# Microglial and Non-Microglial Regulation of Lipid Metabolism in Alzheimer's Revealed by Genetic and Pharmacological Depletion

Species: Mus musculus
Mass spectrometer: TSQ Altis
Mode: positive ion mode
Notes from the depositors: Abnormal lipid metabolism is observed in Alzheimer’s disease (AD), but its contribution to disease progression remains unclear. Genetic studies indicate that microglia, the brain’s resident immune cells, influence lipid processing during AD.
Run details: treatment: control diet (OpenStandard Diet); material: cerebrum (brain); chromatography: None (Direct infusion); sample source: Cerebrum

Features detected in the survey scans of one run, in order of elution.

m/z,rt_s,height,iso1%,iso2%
667.3,73,2.7e5,59,-
893.1,73,2.6e5,-,-
607.2,73,2.4e5,-,-
957.4,73,2.2e5,-,-
638.9,73,1.7e5,-,-
868.4,74,2.5e5,87,-
635.2,74,2.2e5,-,-
627.6,74,2.1e5,-,-
979.8,74,1.9e5,-,-
618.2,74,1.0e5,-,-
824.3,75,3.9e5,-,-
690.4,75,2.8e5,-,-
986.0,75,2.4e5,-,-
998.3,75,2.2e5,-,-
954.4,75,2.0e5,-,-
730.3,75,5.3e5,-,-
871.7,75,2.9e5,-,-
852.9,75,2.6e5,-,-
927.2,75,2.3e5,-,-
982.2,75,2.2e5,-,-
917.1,75,2.1e5,-,-
884.8,76,2.7e5,-,-
909.4,76,2.6e5,-,-
920.7,76,2.5e5,-,-
959.5,76,2.5e5,-,-
949.3,76,2.3e5,-,-
720.0,76,2.2e5,-,-
660.2,76,1.6e5,-,-
718.9,77,2.8e5,-,-
885.4,77,2.7e5,-,-
886.5,77,2.7e5,-,-
921.6,77,2.4e5,-,-
866.0,77,2.4e5,-,-
964.0,77,2.3e5,-,-
947.5,77,2.1e5,-,-
905.0,77,2.1e5,-,-
986.7,77,1.9e5,-,-
667.0,77,1.7e5,-,-
866.6,78,5.0e5,-,-
883.1,78,2.7e5,-,-
924.6,78,2.6e5,-,-
976.1,78,2.4e5,-,-
938.8,78,2.3e5,-,-
663.7,78,1.9e5,-,-
643.8,78,1.6e5,-,-
626.6,78,1.6e5,-,-
636.8,78,1.4e5,-,-
602.7,78,1.1e5,-,-
893.6,79,4.3e5,-,-
704.6,79,3.5e5,-,-
892.6,79,3.2e5,-,-
716.4,79,2.8e5,-,-
884.0,79,2.7e5,-,-
992.7,79,2.4e5,-,-
661.9,79,2.3e5,-,-
998.7,79,2.3e5,-,-
936.2,79,2.3e5,-,-
612.6,79,1.4e5,-,-
919.2,79,2.9e5,-,-
864.1,79,2.7e5,-,-
943.6,79,2.7e5,-,-
717.2,79,2.5e5,-,-
876.1,79,2.5e5,-,-
940.6,79,2.5e5,-,-
893.1,79,2.4e5,-,-
912.1,79,2.1e5,-,-
628.8,79,1.4e5,-,-
643.1,79,1.3e5,-,-
912.8,80,2.6e5,-,-
950.7,80,2.4e5,-,-
993.3,80,2.4e5,99,-
687.0,80,2.0e5,-,-
972.2,80,1.9e5,-,-
605.0,80,1.7e5,-,-
650.6,80,1.6e5,-,-
899.5,81,5.8e5,-,-
923.9,81,2.8e5,-,-
879.7,81,2.8e5,-,-
939.2,81,2.6e5,-,-
955.5,81,2.3e5,-,-
991.9,81,2.1e5,-,-
712.0,82,3.5e5,-,-
846.8,82,2.7e5,-,-
877.1,82,2.6e5,-,-
904.0,82,2.6e5,-,-
618.7,82,1.7e5,-,-
658.9,82,1.1e5,-,-
894.6,83,4.0e5,63,-
987.3,83,2.5e5,-,-
623.1,83,2.5e5,-,-
981.8,83,2.2e5,-,-
619.8,83,1.6e5,-,-
746.3,83,5.4e5,-,-
972.5,83,3.0e5,-,-
984.7,83,2.7e5,98,-
918.1,83,2.6e5,-,-
933.9,83,2.5e5,-,-
873.9,83,2.5e5,-,-
995.0,83,2.5e5,-,-
935.4,83,2.4e5,-,-
628.1,83,1.6e5,-,-
828.0,84,3.6e5,-,-
827.0,84,2.9e5,-,-
875.7,84,2.7e5,-,-
973.1,84,2.5e5,74,-
926.9,84,2.3e5,-,-
960.8,84,2.2e5,-,-
638.5,84,1.5e5,-,-
826.1,85,2.8e5,-,-
991.4,85,2.4e5,-,-
729.0,85,2.4e5,-,-
931.0,85,2.2e5,-,-
868.1,85,2.0e5,-,-
656.9,85,1.7e5,-,-
620.4,85,1.7e5,-,-
715.0,85,1.3e5,-,-
608.4,85,1.2e5,-,-
624.7,86,4.2e5,-,-
935.2,86,2.7e5,-,-
905.2,86,2.4e5,-,-
891.0,86,2.3e5,-,-
954.3,86,2.3e5,-,-
617.6,86,1.9e5,-,-
665.8,86,1.6e5,-,-
609.1,86,1.4e5,-,-
610.9,86,1.3e5,-,-
657.6,87,2.7e5,-,-
661.1,87,2.4e5,-,-
643.5,87,2.1e5,-,-
911.0,87,2.1e5,-,-
663.0,87,1.9e5,-,-
925.6,87,3.3e5,-,-
661.4,87,2.4e5,-,-
930.6,87,2.4e5,-,-
629.1,87,2.0e5,-,-
970.1,88,3.1e5,-,-
946.9,88,3.1e5,-,-
920.5,88,2.7e5,-,-
890.1,88,2.5e5,-,-
852.0,88,2.4e5,-,-
937.4,88,2.4e5,-,-
660.5,88,2.2e5,-,-
945.3,88,2.2e5,-,-
918.3,88,2.2e5,-,-
883.4,89,2.1e5,-,-
919.9,89,2.0e5,-,-
652.8,89,2.0e5,-,-
874.2,89,2.0e5,-,-
626.4,89,1.3e5,-,-
890.0,90,2.8e5,-,-
715.6,90,2.6e5,-,-
999.4,90,2.5e5,-,-
667.4,90,2.4e5,-,-
965.5,90,2.2e5,-,-
978.5,90,2.1e5,-,-
686.6,90,2.1e5,-,-
671.1,90,1.5e5,-,-
690.1,91,2.7e5,-,-
824.0,91,2.7e5,-,-
972.2,91,2.4e5,-,-
901.2,91,2.3e5,-,-
902.0,91,2.3e5,-,-
916.9,91,2.3e5,-,-
691.7,91,2.1e5,-,-
707.7,91,3.3e5,-,-
726.9,91,3.0e5,-,-
873.3,91,2.6e5,-,-
952.2,91,2.2e5,-,-
685.7,91,1.8e5,-,-
644.7,91,1.6e5,-,-
634.0,91,1.5e5,-,-
865.4,92,2.8e5,-,-
949.1,92,2.7e5,85,-
888.9,92,2.4e5,-,-
862.2,92,2.0e5,-,-
603.0,92,1.9e5,-,-
676.9,92,1.6e5,-,-
664.3,92,1.4e5,-,-
630.3,92,1.3e5,-,-
992.1,93,2.3e5,-,-
998.2,93,2.1e5,-,-
972.8,93,2.1e5,-,-
922.0,94,1.7e5,-,-
678.6,94,1.7e5,-,-
642.9,94,1.4e5,-,-
635.6,94,1.2e5,-,-
934.6,95,2.8e5,-,-
945.7,95,2.7e5,-,-
916.0,95,2.7e5,-,-
876.1,95,2.3e5,-,-
948.2,95,2.2e5,-,-
939.2,95,2.1e5,-,-
652.0,95,2.0e5,-,-
728.5,95,4.2e5,-,-
936.2,95,2.6e5,-,-
953.5,95,2.5e5,-,-
911.2,95,2.4e5,-,-
633.2,95,2.2e5,-,-
886.0,95,1.9e5,-,-
863.0,96,2.7e5,-,-
